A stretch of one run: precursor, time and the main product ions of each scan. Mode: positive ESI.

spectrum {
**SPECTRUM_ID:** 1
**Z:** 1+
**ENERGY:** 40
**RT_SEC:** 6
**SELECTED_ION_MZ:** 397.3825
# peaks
138.064 (37);
147.117 (49);
147.950 (37);
161.132 (43);
232.983 (40);
234.905 (37);
300.975 (62);
354.654 (39);
397.384 (100)
}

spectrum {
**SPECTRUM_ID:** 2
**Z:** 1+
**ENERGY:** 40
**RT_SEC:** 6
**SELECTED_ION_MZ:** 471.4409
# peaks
63.020 (24);
169.034 (35);
219.048 (57);
219.074 (100);
245.230 (27);
277.220 (23);
300.964 (45);
462.313 (28);
471.438 (41)
}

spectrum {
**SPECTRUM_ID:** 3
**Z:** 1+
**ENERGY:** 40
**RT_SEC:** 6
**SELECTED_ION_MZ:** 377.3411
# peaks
57.071 (39);
59.926 (21);
236.856 (20);
300.972 (57);
377.340 (100)
}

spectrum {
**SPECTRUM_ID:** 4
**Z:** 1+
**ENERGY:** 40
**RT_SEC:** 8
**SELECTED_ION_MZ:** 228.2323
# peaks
57.071 (10);
117.002 (8);
187.163 (9);
217.131 (48);
217.156 (19);
228.232 (100)
}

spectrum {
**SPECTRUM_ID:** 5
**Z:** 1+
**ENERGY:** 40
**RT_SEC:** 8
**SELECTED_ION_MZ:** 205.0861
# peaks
58.066 (100);
68.050 (3);
108.081 (4);
146.060 (3);
148.076 (3);
149.024 (3);
160.076 (4)
}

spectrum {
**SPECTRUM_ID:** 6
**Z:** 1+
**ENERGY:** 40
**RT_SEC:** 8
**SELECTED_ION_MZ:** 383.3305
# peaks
69.071 (23);
81.070 (34);
95.086 (21);
212.114 (21);
218.121 (23);
300.966 (56);
377.265 (25);
383.328 (100)
}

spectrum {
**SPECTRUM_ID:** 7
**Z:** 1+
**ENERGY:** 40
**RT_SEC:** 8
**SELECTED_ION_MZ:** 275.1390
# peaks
86.056 (12);
108.027 (13);
275.139 (100)
}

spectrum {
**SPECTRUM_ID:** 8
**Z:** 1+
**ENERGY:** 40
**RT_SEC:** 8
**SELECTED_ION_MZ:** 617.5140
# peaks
155.885 (11);
196.962 (11);
215.118 (31);
215.143 (100);
300.974 (24)
}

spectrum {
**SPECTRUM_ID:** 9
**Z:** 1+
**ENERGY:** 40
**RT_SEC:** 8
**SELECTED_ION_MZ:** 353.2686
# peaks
190.876 (10);
216.128 (100);
300.950 (23);
300.983 (12)
}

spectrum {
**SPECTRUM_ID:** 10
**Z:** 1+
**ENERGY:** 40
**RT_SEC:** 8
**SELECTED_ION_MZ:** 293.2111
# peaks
157.206 (98);
216.903 (100);
229.085 (88)
}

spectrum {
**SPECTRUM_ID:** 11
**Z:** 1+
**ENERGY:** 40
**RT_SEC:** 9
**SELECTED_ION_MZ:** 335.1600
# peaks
62.411 (23);
66.275 (14);
71.556 (12);
136.431 (14);
188.091 (14);
214.423 (92);
214.450 (100);
300.954 (48);
335.159 (40)
}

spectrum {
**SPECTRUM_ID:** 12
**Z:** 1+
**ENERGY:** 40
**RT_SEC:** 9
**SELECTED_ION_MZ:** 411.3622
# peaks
57.750 (17);
65.354 (21);
99.761 (17);
191.367 (25);
216.630 (100);
216.657 (74);
225.126 (20);
300.956 (39);
411.361 (57)
}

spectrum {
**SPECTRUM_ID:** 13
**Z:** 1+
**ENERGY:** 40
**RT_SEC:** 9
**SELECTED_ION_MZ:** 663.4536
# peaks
67.000 (40);
204.133 (41);
300.962 (100);
505.136 (53);
599.108 (43)
}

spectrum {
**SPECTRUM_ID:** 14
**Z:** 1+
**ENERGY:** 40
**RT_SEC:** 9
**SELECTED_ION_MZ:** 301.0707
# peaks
86.976 (24);
102.074 (22);
301.071 (100)
}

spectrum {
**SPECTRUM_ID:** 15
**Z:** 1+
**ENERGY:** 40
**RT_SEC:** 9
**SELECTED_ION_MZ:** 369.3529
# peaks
61.463 (31);
77.694 (27);
81.432 (23);
90.319 (27);
95.412 (24);
141.116 (27);
161.996 (24);
197.620 (29);
221.527 (100);
300.951 (26)
}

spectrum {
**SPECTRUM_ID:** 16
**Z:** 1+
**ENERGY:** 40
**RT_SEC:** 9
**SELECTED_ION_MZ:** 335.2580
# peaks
90.067 (33);
161.007 (39);
188.093 (38);
300.961 (100)
}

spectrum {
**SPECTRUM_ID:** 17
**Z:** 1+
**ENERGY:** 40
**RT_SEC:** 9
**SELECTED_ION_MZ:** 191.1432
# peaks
93.070 (5);
107.086 (4);
121.065 (3);
121.101 (5);
131.049 (3);
135.080 (5);
145.065 (10);
148.076 (100);
162.092 (4);
163.076 (8);
173.096 (4);
191.142 (16)
}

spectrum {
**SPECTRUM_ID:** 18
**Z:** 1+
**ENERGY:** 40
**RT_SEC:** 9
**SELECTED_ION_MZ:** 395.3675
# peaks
135.970 (43);
263.982 (46);
270.788 (45);
300.951 (100);
395.372 (57)
}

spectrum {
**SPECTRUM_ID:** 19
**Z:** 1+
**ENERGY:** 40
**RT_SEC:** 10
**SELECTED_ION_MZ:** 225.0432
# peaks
59.947 (13);
192.196 (15);
217.788 (100);
225.043 (43)
}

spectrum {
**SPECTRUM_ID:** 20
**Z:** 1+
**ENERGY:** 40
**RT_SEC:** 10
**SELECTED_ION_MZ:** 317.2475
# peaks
63.470 (51);
82.330 (45);
92.547 (56);
173.781 (46);
187.587 (47);
215.639 (52);
221.509 (100);
221.533 (98);
234.430 (45);
317.250 (71)
}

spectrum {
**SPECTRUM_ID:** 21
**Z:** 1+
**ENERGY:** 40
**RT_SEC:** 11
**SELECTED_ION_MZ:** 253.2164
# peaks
59.576 (9);
62.385 (14);
108.081 (21);
122.328 (14);
216.057 (100)
}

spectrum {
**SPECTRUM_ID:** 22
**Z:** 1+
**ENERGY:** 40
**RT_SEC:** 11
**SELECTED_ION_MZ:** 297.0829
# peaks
135.044 (21);
183.832 (10);
216.170 (100);
225.965 (12)
}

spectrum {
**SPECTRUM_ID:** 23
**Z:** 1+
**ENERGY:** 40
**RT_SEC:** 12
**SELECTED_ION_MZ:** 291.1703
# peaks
76.385 (29);
169.799 (28);
221.528 (100);
291.168 (60)
}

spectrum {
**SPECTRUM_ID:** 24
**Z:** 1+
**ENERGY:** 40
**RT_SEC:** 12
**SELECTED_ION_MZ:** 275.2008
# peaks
83.009 (17);
83.015 (19);
182.081 (20);
215.888 (100);
215.914 (88);
275.200 (42)
}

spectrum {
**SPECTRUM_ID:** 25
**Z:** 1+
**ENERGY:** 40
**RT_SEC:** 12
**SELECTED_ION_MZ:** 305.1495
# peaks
73.052 (28);
97.940 (27);
113.874 (28);
300.944 (28);
305.150 (100)
}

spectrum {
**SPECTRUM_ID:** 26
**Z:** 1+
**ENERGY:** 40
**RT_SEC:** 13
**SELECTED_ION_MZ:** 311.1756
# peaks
69.070 (25);
121.066 (59);
300.968 (33);
311.174 (100)
}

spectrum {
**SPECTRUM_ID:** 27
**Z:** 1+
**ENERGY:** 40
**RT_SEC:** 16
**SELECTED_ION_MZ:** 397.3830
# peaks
134.096 (26);
161.132 (34);
193.784 (29);
209.095 (29);
215.262 (100);
300.974 (72);
397.382 (93)
}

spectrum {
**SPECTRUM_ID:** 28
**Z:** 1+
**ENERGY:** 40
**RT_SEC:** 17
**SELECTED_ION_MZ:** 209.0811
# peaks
55.019 (33);
79.055 (32);
84.081 (32);
91.055 (52);
93.070 (34);
105.071 (48);
133.101 (79);
150.128 (100);
177.055 (53);
184.136 (33);
194.109 (33)
}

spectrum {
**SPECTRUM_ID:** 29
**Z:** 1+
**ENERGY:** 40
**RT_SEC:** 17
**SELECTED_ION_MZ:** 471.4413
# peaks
91.058 (16);
215.939 (32);
215.965 (100);
245.228 (17);
300.974 (28);
333.873 (15);
468.770 (13)
}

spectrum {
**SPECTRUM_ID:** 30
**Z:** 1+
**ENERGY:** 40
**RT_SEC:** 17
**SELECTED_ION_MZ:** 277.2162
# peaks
58.066 (25);
114.092 (100);
116.058 (23);
160.075 (28);
178.942 (24);
277.218 (55)
}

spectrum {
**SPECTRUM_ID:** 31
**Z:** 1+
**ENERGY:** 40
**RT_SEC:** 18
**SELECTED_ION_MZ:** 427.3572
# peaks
52.088 (29);
58.798 (30);
63.317 (32);
109.904 (34);
132.529 (33);
170.782 (30);
221.502 (54);
221.528 (100);
300.969 (37);
305.475 (33)
}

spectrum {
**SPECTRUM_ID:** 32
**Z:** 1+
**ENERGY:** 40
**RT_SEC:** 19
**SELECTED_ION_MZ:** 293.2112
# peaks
93.070 (28);
214.762 (100);
276.760 (25);
285.856 (32);
293.212 (38)
}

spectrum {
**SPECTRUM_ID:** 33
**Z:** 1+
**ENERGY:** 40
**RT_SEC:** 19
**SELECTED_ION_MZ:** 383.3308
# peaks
58.008 (17);
81.070 (43);
84.009 (18);
87.039 (17);
300.948 (26);
300.980 (31);
370.296 (20);
383.328 (100)
}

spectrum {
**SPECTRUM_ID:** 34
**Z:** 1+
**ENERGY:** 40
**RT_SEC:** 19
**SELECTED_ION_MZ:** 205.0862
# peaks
58.066 (100);
68.050 (3);
81.034 (2);
85.029 (3);
97.028 (4);
108.081 (3);
115.055 (2);
121.065 (3);
146.060 (4);
160.076 (4);
176.071 (2)
}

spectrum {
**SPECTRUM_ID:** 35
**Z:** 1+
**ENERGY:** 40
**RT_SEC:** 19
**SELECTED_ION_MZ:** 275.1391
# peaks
75.954 (16);
95.286 (13);
176.724 (14);
186.527 (15);
221.500 (26);
221.523 (46);
275.139 (100)
}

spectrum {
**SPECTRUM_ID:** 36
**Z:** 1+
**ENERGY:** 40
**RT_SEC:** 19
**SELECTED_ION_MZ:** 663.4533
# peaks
50.393 (12);
52.104 (11);
55.912 (13);
86.891 (14);
105.715 (14);
217.474 (100);
300.953 (18)
}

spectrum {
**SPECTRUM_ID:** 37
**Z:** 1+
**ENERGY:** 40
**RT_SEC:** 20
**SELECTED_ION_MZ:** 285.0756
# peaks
57.071 (16);
59.032 (36);
61.011 (15);
73.047 (20);
75.027 (62);
77.042 (24);
91.058 (37);
93.037 (100);
105.073 (18);
117.073 (51);
215.120 (55);
215.146 (37);
245.231 (30);
285.076 (47)
}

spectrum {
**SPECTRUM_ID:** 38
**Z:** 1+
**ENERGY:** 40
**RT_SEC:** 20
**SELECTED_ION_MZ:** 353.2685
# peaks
97.028 (37);
106.044 (38);
118.094 (37);
240.210 (34);
300.952 (100);
300.987 (72);
353.268 (40)
}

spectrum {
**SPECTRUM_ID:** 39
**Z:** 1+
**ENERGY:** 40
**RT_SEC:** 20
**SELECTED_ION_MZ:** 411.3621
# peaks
63.989 (16);
194.067 (13);
214.904 (68);
214.931 (100);
280.034 (14);
300.951 (35);
300.984 (13);
340.257 (14);
411.365 (19)
}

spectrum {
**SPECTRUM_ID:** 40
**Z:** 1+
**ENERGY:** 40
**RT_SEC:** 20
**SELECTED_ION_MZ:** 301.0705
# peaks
55.015 (17);
88.003 (16);
211.796 (21);
219.125 (35);
219.150 (80);
258.053 (24);
301.071 (100)
}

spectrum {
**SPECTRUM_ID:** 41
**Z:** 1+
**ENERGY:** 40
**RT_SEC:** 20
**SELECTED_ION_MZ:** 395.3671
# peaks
55.941 (42);
95.086 (48);
295.919 (53);
300.962 (100);
395.370 (80)
}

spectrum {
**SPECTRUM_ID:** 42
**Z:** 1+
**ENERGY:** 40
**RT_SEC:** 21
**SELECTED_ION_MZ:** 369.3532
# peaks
86.952 (11);
150.942 (12);
217.244 (100);
300.948 (15);
300.980 (14)
}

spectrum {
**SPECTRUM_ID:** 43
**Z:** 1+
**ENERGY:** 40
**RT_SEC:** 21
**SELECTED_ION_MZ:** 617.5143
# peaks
132.094 (78);
169.815 (71);
273.071 (87);
300.955 (100);
407.673 (77);
600.653 (76)
}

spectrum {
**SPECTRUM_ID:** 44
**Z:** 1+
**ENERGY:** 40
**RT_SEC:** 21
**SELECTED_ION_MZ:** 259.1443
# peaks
96.081 (22);
216.235 (100);
216.262 (95);
259.145 (66)
}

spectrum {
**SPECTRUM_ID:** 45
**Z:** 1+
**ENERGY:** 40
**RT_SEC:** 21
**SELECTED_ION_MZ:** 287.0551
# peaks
51.002 (20);
81.034 (21);
91.985 (22);
153.895 (19);
215.992 (18);
287.054 (100)
}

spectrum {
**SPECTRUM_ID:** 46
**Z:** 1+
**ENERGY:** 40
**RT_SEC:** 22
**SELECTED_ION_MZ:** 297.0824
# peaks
75.022 (28);
95.086 (31);
135.045 (43);
167.890 (28);
219.858 (52);
219.885 (100)
}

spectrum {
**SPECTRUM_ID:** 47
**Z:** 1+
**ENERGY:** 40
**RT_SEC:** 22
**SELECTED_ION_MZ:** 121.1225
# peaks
62.380 (100);
92.337 (49)
}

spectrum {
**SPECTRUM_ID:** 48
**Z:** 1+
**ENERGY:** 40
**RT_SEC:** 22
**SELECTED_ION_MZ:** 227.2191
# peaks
57.070 (43);
59.032 (88);
69.070 (33);
69.966 (27);
73.047 (58);
75.027 (78);
77.042 (71);
91.057 (100);
93.037 (62);
105.073 (53);
111.044 (44);
149.059 (40);
167.071 (49)
}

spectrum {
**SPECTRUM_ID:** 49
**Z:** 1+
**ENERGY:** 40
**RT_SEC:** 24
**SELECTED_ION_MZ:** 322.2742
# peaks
100.099 (69);
123.005 (65);
280.871 (58);
300.975 (74);
311.711 (64);
322.272 (100)
}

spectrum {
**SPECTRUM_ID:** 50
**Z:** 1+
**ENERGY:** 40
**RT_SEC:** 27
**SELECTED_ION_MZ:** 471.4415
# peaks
71.962 (27);
75.027 (33);
105.073 (34);
131.057 (24);
169.036 (36);
245.229 (47);
300.971 (100)
}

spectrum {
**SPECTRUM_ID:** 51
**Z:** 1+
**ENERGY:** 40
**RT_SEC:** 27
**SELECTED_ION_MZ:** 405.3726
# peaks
50.074 (24);
53.013 (27);
57.071 (37);
86.085 (28);
225.284 (30);
235.153 (29);
351.712 (27);
405.372 (100)
}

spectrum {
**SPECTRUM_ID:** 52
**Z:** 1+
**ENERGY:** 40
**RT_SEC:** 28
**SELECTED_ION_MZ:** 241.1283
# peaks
68.980 (13);
81.034 (30);
109.028 (26);
135.180 (13);
181.049 (66);
210.829 (13);
216.971 (100)
}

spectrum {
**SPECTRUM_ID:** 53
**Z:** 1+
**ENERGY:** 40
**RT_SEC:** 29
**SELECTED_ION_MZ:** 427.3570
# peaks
55.624 (10);
56.864 (11);
62.382 (13);
83.086 (12);
96.513 (12);
106.354 (13);
120.217 (12);
216.371 (100);
300.955 (26);
427.356 (18)
}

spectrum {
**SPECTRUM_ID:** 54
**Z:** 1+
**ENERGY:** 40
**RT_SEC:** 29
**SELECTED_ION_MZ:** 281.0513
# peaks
73.047 (90);
81.070 (54);
95.086 (81);
267.000 (100);
281.051 (71)
}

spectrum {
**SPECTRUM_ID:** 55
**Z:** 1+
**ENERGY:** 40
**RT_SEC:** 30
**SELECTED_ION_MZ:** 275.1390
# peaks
53.519 (8);
62.385 (14);
65.683 (8);
185.366 (12);
216.125 (100);
275.139 (47)
}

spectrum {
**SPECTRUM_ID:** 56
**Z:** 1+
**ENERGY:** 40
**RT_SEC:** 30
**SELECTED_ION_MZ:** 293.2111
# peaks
58.917 (52);
61.943 (53);
65.976 (52);
81.070 (56);
288.309 (60);
293.210 (100)
}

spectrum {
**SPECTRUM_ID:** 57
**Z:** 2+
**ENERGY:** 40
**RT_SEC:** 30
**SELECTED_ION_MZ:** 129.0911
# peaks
56.067 (15);
62.377 (19);
64.024 (15);
74.565 (16);
99.445 (17);
125.833 (22);
191.748 (17);
216.622 (61);
216.648 (100)
}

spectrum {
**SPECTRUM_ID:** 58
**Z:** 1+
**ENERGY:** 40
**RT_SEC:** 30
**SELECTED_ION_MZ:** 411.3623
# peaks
70.066 (32);
180.888 (39);
208.883 (56);
226.894 (39);
269.822 (34);
271.821 (35);
285.815 (34);
308.808 (62);
310.808 (34);
318.792 (33);
320.793 (32);
336.804 (46);
338.803 (100);
382.839 (74)
}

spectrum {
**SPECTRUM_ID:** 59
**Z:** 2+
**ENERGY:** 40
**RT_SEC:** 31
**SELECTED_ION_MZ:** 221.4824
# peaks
58.066 (100);
59.069 (3);
74.061 (4);
84.960 (7);
146.060 (3);
148.076 (7);
160.076 (7);
174.900 (7);
174.969 (7);
192.911 (5);
192.981 (3);
206.929 (2)
}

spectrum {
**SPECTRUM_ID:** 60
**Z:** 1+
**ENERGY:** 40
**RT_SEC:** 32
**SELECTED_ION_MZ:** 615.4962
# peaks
195.024 (4);
197.066 (5);
205.027 (5);
216.758 (4);
300.959 (5);
501.609 (4);
615.494 (100)
}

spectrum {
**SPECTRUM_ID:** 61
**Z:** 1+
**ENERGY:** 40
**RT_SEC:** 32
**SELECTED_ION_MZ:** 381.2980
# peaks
56.965 (16);
84.960 (42);
158.928 (14);
174.901 (7);
176.858 (7);
192.911 (8);
215.118 (43);
215.144 (38);
232.928 (13);
300.955 (23);
354.209 (10);
381.302 (100)
}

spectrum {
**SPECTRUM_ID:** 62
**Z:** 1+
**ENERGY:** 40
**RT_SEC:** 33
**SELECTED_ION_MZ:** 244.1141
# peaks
51.941 (14);
56.966 (19);
84.960 (73);
184.931 (22);
198.991 (16);
203.882 (22);
217.003 (27);
217.262 (15);
218.869 (24);
220.007 (20);
220.030 (17);
220.885 (26);
229.929 (38);
244.116 (100)
}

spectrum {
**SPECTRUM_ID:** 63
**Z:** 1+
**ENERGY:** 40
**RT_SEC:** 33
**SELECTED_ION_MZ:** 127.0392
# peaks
69.034 (20);
127.039 (100)
}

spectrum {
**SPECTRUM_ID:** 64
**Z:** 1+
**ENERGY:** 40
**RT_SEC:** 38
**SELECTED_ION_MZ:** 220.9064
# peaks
58.066 (100);
74.061 (4);
146.061 (3);
148.076 (7);
156.890 (3);
160.076 (7);
174.901 (3);
192.911 (3);
202.896 (3);
220.906 (5)
}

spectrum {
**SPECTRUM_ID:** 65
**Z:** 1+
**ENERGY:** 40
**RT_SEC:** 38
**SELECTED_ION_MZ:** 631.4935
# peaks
215.149 (5);
300.953 (14);
581.016 (6);
631.491 (100)
}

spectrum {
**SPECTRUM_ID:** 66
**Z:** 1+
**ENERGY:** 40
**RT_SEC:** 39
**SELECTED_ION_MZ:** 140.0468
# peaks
98.137 (42);
116.967 (63);
125.024 (100);
130.982 (62);
140.047 (81)
}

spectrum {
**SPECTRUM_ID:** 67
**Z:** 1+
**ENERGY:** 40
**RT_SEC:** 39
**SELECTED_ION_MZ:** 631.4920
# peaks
216.071 (14);
216.095 (51);
270.982 (6);
300.957 (13);
349.840 (6);
631.489 (100)
}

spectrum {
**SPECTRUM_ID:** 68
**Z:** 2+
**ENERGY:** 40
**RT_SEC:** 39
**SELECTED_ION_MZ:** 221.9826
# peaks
55.935 (15);
58.066 (100);
59.069 (31);
72.938 (10);
90.948 (15);
102.948 (10);
105.935 (13);
145.966 (13);
149.961 (11);
161.961 (9);
163.976 (11);
175.977 (16);
189.993 (12);
216.471 (19)
}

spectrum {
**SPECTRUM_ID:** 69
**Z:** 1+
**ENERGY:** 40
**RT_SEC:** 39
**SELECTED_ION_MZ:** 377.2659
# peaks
57.071 (16);
73.967 (10);
104.932 (10);
121.077 (10);
244.738 (12);
299.266 (11);
300.952 (18);
300.985 (11);
377.265 (100)
}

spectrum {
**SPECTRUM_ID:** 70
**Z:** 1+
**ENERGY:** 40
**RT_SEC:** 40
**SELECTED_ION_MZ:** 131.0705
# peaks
55.935 (93);
55.946 (25);
69.043 (8);
70.958 (14);
71.930 (18);
72.938 (54);
84.960 (100);
88.953 (9);
90.948 (19);
99.936 (39);
102.970 (17);
105.935 (24);
117.946 (63);
123.945 (18)
}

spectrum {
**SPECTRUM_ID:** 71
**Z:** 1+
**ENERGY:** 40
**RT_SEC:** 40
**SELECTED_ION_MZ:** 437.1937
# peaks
184.223 (6);
194.859 (4);
215.979 (36);
300.952 (10);
300.988 (5);
412.394 (4);
437.191 (100)
}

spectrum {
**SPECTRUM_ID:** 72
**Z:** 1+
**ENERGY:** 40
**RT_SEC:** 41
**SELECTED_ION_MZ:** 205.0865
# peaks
58.066 (100);
108.081 (3);
145.967 (4);
146.060 (4);
159.081 (3);
163.977 (2);
177.956 (5);
190.997 (5);
191.972 (5)
}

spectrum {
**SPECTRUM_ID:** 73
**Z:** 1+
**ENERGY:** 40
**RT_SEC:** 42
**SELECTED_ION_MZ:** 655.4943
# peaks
104.884 (7);
144.981 (7);
228.067 (7);
274.143 (7);
287.943 (7);
300.970 (16);
655.491 (100)
}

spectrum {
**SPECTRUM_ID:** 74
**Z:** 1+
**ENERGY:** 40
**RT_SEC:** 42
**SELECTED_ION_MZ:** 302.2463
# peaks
55.055 (4);
84.960 (4);
123.006 (2);
152.107 (4);
164.108 (7);
195.027 (3);
220.170 (7);
246.184 (2);
276.821 (3);
287.859 (4);
302.247 (100)
}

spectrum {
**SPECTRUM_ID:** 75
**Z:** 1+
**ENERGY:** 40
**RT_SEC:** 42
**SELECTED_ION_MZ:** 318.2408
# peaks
84.960 (17);
202.781 (10);
218.869 (22);
300.969 (16);
318.242 (100)
}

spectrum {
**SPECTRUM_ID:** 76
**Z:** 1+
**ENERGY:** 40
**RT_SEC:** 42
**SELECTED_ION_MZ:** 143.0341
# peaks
69.993 (8);
84.960 (100);
102.971 (9);
107.058 (8);
118.097 (8);
143.034 (22)
}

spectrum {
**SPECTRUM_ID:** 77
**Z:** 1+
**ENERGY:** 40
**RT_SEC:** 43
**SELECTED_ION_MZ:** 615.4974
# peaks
67.055 (4);
79.055 (3);
81.071 (4);
93.070 (3);
95.086 (6);
105.047 (3);
105.070 (3);
119.086 (3);
272.319 (3);
300.969 (5);
330.229 (3);
598.131 (3);
615.494 (100)
}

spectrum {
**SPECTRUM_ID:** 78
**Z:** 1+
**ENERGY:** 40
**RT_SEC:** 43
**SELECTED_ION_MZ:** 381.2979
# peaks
154.928 (5);
181.215 (5);
220.975 (19);
300.968 (6);
345.324 (6);
381.299 (100)
}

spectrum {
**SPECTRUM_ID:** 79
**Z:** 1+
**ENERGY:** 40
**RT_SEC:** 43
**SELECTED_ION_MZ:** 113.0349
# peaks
52.959 (83);
62.370 (100);
65.711 (79);
77.379 (78);
84.280 (77)
}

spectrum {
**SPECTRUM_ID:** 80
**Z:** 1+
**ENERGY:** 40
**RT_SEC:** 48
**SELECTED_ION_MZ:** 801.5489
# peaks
74.001 (9);
199.877 (8);
300.943 (18);
300.980 (18);
349.131 (10);
382.666 (9);
523.947 (10);
666.482 (10);
677.356 (10);
801.550 (100)
}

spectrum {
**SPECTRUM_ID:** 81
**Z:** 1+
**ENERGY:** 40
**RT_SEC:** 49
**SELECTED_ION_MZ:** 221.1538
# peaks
58.066 (100);
74.061 (5);
146.060 (2);
148.076 (6);
160.076 (6);
174.901 (3);
192.911 (3);
202.895 (3);
217.981 (3)
}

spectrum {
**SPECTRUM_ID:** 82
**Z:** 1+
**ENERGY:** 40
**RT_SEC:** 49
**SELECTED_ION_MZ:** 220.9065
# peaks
58.066 (100);
74.061 (5);
104.107 (3);
132.979 (2);
146.060 (3);
148.076 (6);
156.891 (2);
160.076 (7);
174.901 (4);
192.911 (3);
202.896 (3);
214.945 (4);
220.906 (9)
}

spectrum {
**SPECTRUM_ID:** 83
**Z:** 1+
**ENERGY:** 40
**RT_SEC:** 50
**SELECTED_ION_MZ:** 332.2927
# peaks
101.073 (8);
193.101 (7);
215.035 (100);
243.968 (9);
245.980 (8);
288.847 (8);
300.955 (15);
313.850 (8);
332.292 (49)
}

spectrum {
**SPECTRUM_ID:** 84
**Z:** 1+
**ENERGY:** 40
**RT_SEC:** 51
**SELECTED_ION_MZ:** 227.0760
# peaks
55.935 (34);
90.977 (11);
130.982 (12);
144.998 (15);
167.070 (7);
169.933 (7);
183.912 (100);
185.029 (13);
196.920 (7);
201.923 (49);
203.939 (9);
209.929 (7);
213.923 (14);
219.933 (14)
}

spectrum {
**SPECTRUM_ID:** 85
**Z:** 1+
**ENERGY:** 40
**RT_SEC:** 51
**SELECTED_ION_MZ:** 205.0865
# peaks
58.066 (100);
108.081 (3);
145.967 (3);
146.060 (3);
159.081 (2);
177.957 (3);
190.997 (3);
191.972 (3)
}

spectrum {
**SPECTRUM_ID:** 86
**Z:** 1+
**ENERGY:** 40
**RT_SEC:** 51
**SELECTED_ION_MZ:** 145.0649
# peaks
56.943 (25);
72.938 (26);
80.069 (14);
84.960 (100);
90.948 (36);
122.874 (14);
127.086 (14);
130.981 (37)
}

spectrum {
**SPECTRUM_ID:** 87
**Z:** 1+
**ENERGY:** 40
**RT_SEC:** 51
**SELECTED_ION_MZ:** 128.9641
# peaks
63.112 (86);
66.171 (100);
77.585 (97);
97.298 (99)
}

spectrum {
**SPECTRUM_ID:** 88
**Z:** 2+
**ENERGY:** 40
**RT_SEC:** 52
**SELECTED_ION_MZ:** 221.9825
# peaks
55.935 (14);
58.066 (100);
59.069 (29);
72.938 (11);
90.948 (14);
102.948 (11);
105.935 (14);
145.966 (14);
161.961 (16);
163.977 (14);
175.976 (24);
189.993 (11);
192.965 (15);
300.974 (24)
}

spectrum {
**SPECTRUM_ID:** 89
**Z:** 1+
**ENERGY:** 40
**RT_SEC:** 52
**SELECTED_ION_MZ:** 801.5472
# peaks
117.064 (10);
187.863 (12);
300.975 (37);
345.810 (13);
428.241 (10);
463.767 (12);
496.532 (13);
594.862 (13);
801.546 (100)
}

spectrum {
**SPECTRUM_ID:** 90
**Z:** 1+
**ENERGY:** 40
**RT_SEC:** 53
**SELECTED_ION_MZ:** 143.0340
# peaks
55.935 (10);
56.208 (12);
58.696 (12);
62.459 (26);
63.666 (12);
84.960 (100);
85.419 (13);
88.356 (12);
91.132 (11);
143.034 (33)
}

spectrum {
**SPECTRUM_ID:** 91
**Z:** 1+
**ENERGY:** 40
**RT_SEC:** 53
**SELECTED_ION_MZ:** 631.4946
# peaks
68.945 (9);
85.984 (12);
89.076 (10);
300.978 (55);
490.842 (11);
631.489 (100)
}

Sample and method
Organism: Triticum aestivum
MS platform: Thermo Q Exactive HF-X Orbitrap
Extract: 80% methanol
Material: grain
Method: positive polarity, C18
Strain: Zhengmai 7698
Sample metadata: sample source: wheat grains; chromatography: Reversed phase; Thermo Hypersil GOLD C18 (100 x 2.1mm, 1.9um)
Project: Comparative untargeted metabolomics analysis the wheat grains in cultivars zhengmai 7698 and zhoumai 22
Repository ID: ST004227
